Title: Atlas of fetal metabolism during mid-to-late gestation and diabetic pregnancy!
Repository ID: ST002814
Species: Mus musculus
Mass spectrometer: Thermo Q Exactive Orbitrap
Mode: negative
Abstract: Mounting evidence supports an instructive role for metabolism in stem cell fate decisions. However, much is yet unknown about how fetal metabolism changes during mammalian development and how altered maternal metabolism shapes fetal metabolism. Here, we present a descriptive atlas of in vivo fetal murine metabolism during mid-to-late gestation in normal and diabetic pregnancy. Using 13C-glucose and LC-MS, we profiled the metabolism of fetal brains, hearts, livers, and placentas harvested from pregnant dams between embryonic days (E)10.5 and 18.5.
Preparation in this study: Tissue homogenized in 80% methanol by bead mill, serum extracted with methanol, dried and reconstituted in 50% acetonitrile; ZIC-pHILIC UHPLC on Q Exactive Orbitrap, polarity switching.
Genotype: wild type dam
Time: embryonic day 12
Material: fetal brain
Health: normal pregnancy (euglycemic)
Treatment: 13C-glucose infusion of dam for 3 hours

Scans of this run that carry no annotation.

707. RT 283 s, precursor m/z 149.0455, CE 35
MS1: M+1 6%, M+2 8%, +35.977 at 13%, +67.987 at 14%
Ion m/z = 59.0120 74.0229 75.0070 76.0296 86.0503 101.9367 118.0406 149.0440
Rel. Int. = 0.26 0.51 0.88 1.00 0.62 0.27 0.53 1.00

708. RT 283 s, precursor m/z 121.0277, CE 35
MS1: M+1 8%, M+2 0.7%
Ion m/z = 55.0679 93.0327 94.9911 99.9525 121.0276
Rel. Int. = 0.02 0.08 0.04 0.03 1.00

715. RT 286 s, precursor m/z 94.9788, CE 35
Ion m/z = 76.9683 94.9788
Rel. Int. = 1.00 0.66

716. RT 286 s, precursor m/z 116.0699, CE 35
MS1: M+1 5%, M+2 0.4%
Ion m/z = 59.0123 59.9836 60.9915 71.0122 72.0438 72.9680 73.0278 74.0230 86.0230 98.0230 116.0698
Rel. Int. = 0.13 1.00 0.22 0.07 0.08 0.08 0.15 0.82 0.21 0.17 0.35

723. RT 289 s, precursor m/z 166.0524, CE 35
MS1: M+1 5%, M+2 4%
Ion m/z = 68.9940 79.9556 80.9635 166.0524
Rel. Int. = 0.06 0.36 0.03 1.00

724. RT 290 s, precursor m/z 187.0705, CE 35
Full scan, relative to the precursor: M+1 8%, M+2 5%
Ion m/z = 58.0282 101.0701 115.0189 125.0702 125.0952 127.0494 128.0331 143.0691 143.0806 145.0601 148.0419 169.0598 187.0710
Rel. Int. = 0.34 0.11 0.09 1.00 0.05 0.76 0.13 0.05 0.07 0.70 0.07 0.16 0.27

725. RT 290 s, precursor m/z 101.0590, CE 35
Ion m/z = 56.9942 60.9915 61.9867 99.0408 101.0589
Rel. Int. = 1.00 0.52 0.08 0.05 0.83

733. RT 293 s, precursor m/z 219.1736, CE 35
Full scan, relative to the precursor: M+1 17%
Ion m/z = 60.9914 219.1739
Rel. Int. = 0.01 1.00

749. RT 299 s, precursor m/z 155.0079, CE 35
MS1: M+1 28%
Ion m/z = 109.0390 111.0182 112.0216
Rel. Int. = 0.07 1.00 0.14

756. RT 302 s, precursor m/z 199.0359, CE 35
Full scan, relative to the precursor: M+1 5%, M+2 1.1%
Ion m/z = 62.9624 80.9729 128.9949 199.0358
Rel. Int. = 0.96 0.27 0.04 1.00

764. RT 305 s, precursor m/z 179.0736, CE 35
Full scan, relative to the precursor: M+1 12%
Ion m/z = 110.0706 119.0477 124.0059 135.0427 138.0655 154.0603 163.0384
Rel. Int. = 0.86 0.63 0.71 0.46 0.60 0.62 1.00

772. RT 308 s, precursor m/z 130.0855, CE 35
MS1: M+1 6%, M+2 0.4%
Ion m/z = 59.0235 68.0207 86.0594 87.0435 88.0386 112.0386 130.0854
Rel. Int. = 0.01 0.01 0.01 0.02 0.01 0.01 1.00

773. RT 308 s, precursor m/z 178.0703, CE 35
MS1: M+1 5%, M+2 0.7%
Ion m/z = 60.9915 116.0700
Rel. Int. = 1.00 0.06

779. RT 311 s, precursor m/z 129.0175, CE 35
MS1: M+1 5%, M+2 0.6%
Ion m/z = 57.0330 58.9922 67.0172 68.9941 83.0121 85.0277 129.0167
Rel. Int. = 0.42 0.37 1.00 0.37 0.05 0.19 0.10

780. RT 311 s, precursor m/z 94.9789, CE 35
Ion m/z = 76.9683 94.9788
Rel. Int. = 1.00 0.62

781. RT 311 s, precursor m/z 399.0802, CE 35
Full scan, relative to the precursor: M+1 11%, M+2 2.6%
Ion m/z = 62.9625 199.0359
Rel. Int. = 0.15 1.00

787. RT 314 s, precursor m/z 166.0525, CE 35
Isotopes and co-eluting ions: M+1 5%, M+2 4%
Ion m/z = 68.9941 79.9556 80.9634 166.0524
Rel. Int. = 0.06 0.37 0.03 1.00

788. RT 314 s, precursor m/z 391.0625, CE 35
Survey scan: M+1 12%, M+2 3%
Ion m/z = 62.9625 85.0277 129.0174 191.0178 199.0358
Rel. Int. = 0.18 0.07 0.52 0.08 1.00

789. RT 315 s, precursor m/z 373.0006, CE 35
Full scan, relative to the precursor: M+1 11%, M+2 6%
Ion m/z = 62.9625 80.9728 129.0174 198.9515 199.0358
Rel. Int. = 0.19 0.04 0.06 0.06 1.00

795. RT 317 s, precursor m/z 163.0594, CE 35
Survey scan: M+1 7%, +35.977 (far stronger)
Ion m/z = 59.0123 71.0121 73.0277 83.0121 85.0276 89.0227 96.9642 97.0275 101.0226 113.0227 131.0332 147.0442 163.0593
Rel. Int. = 0.09 0.35 0.08 0.14 0.16 0.06 0.05 0.05 1.00 0.32 0.06 0.04 0.60

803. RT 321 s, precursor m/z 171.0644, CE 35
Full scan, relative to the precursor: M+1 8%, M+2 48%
Ion m/z = 58.0283 70.0281 71.0121 96.0074 99.0072 101.0702 111.0071 111.0547 114.0181 127.0496 129.0176 129.0898 131.0442 154.9457 155.0444 155.9453
Rel. Int. = 0.19 0.06 0.07 0.08 0.05 0.04 0.06 0.19 0.15 0.08 0.04 0.05 0.05 1.00 0.37 0.13

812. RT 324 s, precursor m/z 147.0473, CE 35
Ion m/z = 57.0331 59.0122 67.0174 71.0122 72.9914 74.0231 75.0070 75.0269 79.0697 85.0277 85.0471 86.0507 87.0069 89.0228 99.0075 100.0386 101.0227 129.0173
Rel. Int. = 0.28 0.57 0.18 1.00 0.17 0.62 0.65 0.11 0.09 0.54 0.20 0.16 0.59 0.14 0.14 0.10 0.15 0.45

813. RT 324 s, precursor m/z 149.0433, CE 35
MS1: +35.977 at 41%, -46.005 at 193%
Ion m/z = 79.9554 80.9633 110.9159 136.0144
Rel. Int. = 0.79 1.00 0.75 0.71

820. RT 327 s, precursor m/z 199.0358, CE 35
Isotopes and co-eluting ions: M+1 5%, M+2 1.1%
Ion m/z = 62.9625 80.9729 199.0359
Rel. Int. = 1.00 0.26 0.97

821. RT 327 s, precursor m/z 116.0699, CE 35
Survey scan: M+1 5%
Ion m/z = 59.0121 59.9835 60.9914 72.0437 72.9679 73.0278 98.0229 116.0699
Rel. Int. = 0.01 0.01 0.02 0.01 0.01 0.02 0.01 1.00

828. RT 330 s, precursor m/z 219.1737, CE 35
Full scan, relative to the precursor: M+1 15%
Ion m/z = 144.0437 219.1739
Rel. Int. = 0.01 1.00

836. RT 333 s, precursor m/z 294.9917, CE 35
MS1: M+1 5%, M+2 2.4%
Ion m/z = 83.0120 111.0070 120.9753 129.0174 138.9857 144.9943 155.0140 170.9914 188.9846 189.0009 232.9915
Rel. Int. = 0.19 1.00 0.49 0.21 0.92 0.18 0.99 0.06 0.43 0.09 0.52

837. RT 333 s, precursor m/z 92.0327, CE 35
Ion m/z = 59.0604 74.0223 90.0170 92.0328
Rel. Int. = 0.02 0.05 0.02 1.00

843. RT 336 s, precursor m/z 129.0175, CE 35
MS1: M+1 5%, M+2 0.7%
Ion m/z = 55.0174 57.0330 58.9923 67.0173 68.9939 71.0124 83.0121 85.0277 129.0175
Rel. Int. = 0.05 0.53 0.23 1.00 0.18 0.05 0.06 0.19 0.08

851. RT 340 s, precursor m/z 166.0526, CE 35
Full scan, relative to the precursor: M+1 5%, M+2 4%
Ion m/z = 68.9941 79.9556 80.9634 166.0525
Rel. Int. = 0.06 0.38 0.03 1.00

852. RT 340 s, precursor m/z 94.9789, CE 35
Ion m/z = 76.9683 94.9788
Rel. Int. = 1.00 0.55

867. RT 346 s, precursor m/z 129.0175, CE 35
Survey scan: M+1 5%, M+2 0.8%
Ion m/z = 70.0281 87.0435 88.0387 102.0178
Rel. Int. = 0.14 0.19 1.00 0.14

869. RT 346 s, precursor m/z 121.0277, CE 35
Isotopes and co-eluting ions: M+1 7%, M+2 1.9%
Ion m/z = 71.0120 71.0623 73.9694 75.9155 93.0328 94.9915 121.0277
Rel. Int. = 0.04 0.04 0.04 0.04 0.11 0.09 1.00

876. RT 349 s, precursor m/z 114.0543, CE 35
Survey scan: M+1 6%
Ion m/z = 66.0333 71.0121 86.0231 114.0542
Rel. Int. = 0.02 0.01 0.01 1.00

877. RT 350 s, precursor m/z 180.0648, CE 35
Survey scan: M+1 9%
Ion m/z = 72.0074 93.0328 119.0484 163.0382 180.0647
Rel. Int. = 0.30 0.22 0.67 1.00 0.91

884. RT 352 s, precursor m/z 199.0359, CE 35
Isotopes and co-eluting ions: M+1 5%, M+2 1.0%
Ion m/z = 58.9923 62.9625 68.9940 80.9729 128.9950 146.9855 199.0358
Rel. Int. = 0.07 0.98 0.08 0.26 0.33 0.05 1.00

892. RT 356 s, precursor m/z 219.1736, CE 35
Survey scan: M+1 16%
Ion m/z = 114.0542 219.1738
Rel. Int. = 0.01 1.00

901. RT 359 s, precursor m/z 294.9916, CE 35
Ion m/z = 60.0890 83.0118 111.0071 117.0172 119.9779 120.9753 129.0175 135.0281 138.9857 144.9944 155.0138 159.0453 166.0519 170.9905 177.0558 186.0995 188.9843 232.9920 235.0630 279.0120
Rel. Int. = 0.06 0.26 0.97 0.09 0.06 0.56 0.28 0.30 0.90 0.15 1.00 0.52 0.09 0.08 0.81 0.07 0.41 0.54 0.11 0.08

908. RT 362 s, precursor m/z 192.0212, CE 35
Ion m/z = 57.0330 59.0122 61.0280 71.0122 73.0281 75.0074 87.0073 89.0224 101.0228 105.0539 123.8670 137.9212 149.0575
Rel. Int. = 0.42 0.64 0.33 1.00 0.52 0.37 0.45 0.33 0.45 0.48 0.27 0.32 0.31

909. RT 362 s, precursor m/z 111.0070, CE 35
Ion m/z = 66.0332 68.9941 69.0329 85.0276 86.0231
Rel. Int. = 0.61 1.00 0.10 0.14 0.25

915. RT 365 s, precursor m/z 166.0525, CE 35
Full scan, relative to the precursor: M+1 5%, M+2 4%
Ion m/z = 68.9941 79.9556 80.9634 166.0525
Rel. Int. = 0.07 0.38 0.03 1.00

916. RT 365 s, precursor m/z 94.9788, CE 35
Ion m/z = 76.9683 94.9788
Rel. Int. = 1.00 0.58

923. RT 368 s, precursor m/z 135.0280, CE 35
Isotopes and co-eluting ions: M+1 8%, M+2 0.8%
Ion m/z = 59.0122 72.9914 75.0070 89.0227 117.0176 135.0280
Rel. Int. = 0.04 0.14 1.00 0.05 0.09 0.73

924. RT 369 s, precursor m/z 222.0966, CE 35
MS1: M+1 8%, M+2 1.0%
Ion m/z = 57.0330 59.0122 59.9837 60.9915 71.0121 73.0278 83.0121 87.0070 101.0226 130.0490
Rel. Int. = 0.08 0.09 0.08 1.00 0.11 0.35 0.05 0.06 0.34 0.10

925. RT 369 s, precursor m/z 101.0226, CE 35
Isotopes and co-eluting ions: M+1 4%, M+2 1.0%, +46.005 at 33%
Ion m/z = 56.9942 57.0330 60.9915 71.0121 73.0278 99.0408 101.0224
Rel. Int. = 1.00 0.05 0.54 0.05 0.05 0.04 0.04

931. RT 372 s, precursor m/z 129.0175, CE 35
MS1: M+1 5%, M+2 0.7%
Ion m/z = 57.0330 58.9922 67.0172 68.9941 71.0120 83.0121 85.0277 85.0641 111.0067 129.0169
Rel. Int. = 0.46 0.74 1.00 0.64 0.07 0.08 0.51 0.04 0.05 0.12

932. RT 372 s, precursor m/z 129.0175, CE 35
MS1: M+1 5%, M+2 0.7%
Ion m/z = 53.0563 70.0281 72.9914 85.0278 87.0435 88.0387 102.9215 114.0178
Rel. Int. = 0.08 0.23 0.20 0.19 0.37 1.00 0.10 0.75

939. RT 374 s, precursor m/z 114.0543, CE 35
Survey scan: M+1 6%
Ion m/z = 66.0332 68.9939 71.0121 86.0227 114.0542
Rel. Int. = 0.02 0.01 0.05 0.01 1.00

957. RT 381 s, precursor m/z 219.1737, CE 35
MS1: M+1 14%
Ion m/z = 60.9915 99.0433 135.0280 157.0104 158.1173 219.1738
Rel. Int. = 0.05 0.01 0.01 0.01 0.01 1.00

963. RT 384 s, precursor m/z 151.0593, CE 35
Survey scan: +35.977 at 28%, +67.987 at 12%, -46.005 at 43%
Ion m/z = 78.9573 101.9654 108.0436 109.0388 125.0592 134.9241
Rel. Int. = 1.00 0.49 0.82 0.51 0.59 0.61

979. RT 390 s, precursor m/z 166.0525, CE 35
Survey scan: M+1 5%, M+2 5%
Ion m/z = 68.9941 79.9556 80.9635 96.0184 124.0134 166.0525
Rel. Int. = 0.08 0.36 0.03 0.02 0.13 1.00

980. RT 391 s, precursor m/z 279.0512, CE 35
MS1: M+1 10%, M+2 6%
Ion m/z = 61.0086 99.0069 101.0033 135.0280 143.0138 161.0243 201.0198 219.0307 279.0514
Rel. Int. = 0.12 0.74 0.12 0.05 0.04 0.62 0.05 0.04 1.00

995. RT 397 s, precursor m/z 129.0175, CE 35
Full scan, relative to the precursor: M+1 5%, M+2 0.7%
Ion m/z = 57.0330 58.9923 67.0173 68.9941 71.0122 83.0119 85.0277 129.0173
Rel. Int. = 0.39 0.40 1.00 0.35 0.04 0.09 0.93 0.20

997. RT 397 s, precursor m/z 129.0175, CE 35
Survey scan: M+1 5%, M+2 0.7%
Ion m/z = 60.9325 74.0229 87.0432 87.0545 88.0385
Rel. Int. = 0.19 0.60 0.95 1.00 0.27

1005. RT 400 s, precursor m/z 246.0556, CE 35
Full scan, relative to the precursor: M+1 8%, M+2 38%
Ion m/z = 79.9556 166.0525 196.0631
Rel. Int. = 0.05 0.71 1.00

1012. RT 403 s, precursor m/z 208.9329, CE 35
Ion m/z = 57.0330 58.9945 71.0122 72.9914 75.0070 83.0120 87.0070 89.0225 91.0019 92.9260 101.0225 102.9840 104.9998 111.0068 112.9862 129.0174 142.9966 147.0281 154.9455 172.9564 173.0072 173.0916
Rel. Int. = 0.14 0.20 0.07 0.86 0.07 0.05 1.00 0.05 0.15 0.04 0.06 0.04 0.29 0.09 0.15 0.14 0.55 0.06 0.13 0.12 0.07 0.04

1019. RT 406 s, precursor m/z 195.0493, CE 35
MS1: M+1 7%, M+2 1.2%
Ion m/z = 59.0122 71.0121 72.9913 75.0070 85.0278 87.0070 89.0227 99.0069 129.0174 141.0173 159.0282 160.8402 177.0386 195.0492
Rel. Int. = 0.14 0.10 0.07 1.00 0.06 0.12 0.18 0.05 0.23 0.05 0.04 0.15 0.29 0.78

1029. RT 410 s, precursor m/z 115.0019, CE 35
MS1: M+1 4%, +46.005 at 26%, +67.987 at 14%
Ion m/z = 71.0122 115.0019
Rel. Int. = 1.00 0.09

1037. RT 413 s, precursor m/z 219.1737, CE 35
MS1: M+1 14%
Ion m/z = 219.0776 219.0989 219.1739 219.2578
Rel. Int. = 0.01 0.01 1.00 0.01

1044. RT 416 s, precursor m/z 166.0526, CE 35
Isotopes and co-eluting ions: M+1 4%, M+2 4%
Ion m/z = 68.9941 79.9556 80.9635 166.0525
Rel. Int. = 0.09 0.33 0.03 1.00

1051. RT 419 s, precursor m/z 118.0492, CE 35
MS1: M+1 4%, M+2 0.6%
Ion m/z = 72.0074 74.0231 118.0492
Rel. Int. = 0.91 1.00 0.36

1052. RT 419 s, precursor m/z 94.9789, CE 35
Ion m/z = 76.9683 94.9788
Rel. Int. = 1.00 0.58

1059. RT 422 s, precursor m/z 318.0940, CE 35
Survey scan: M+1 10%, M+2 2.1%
Ion m/z = 60.9915 78.9573 96.9678 124.9991 152.9941 171.0045 181.0252 182.0570 197.0203 226.0471
Rel. Int. = 0.26 0.48 0.09 0.35 0.24 1.00 0.06 0.12 0.26 0.10
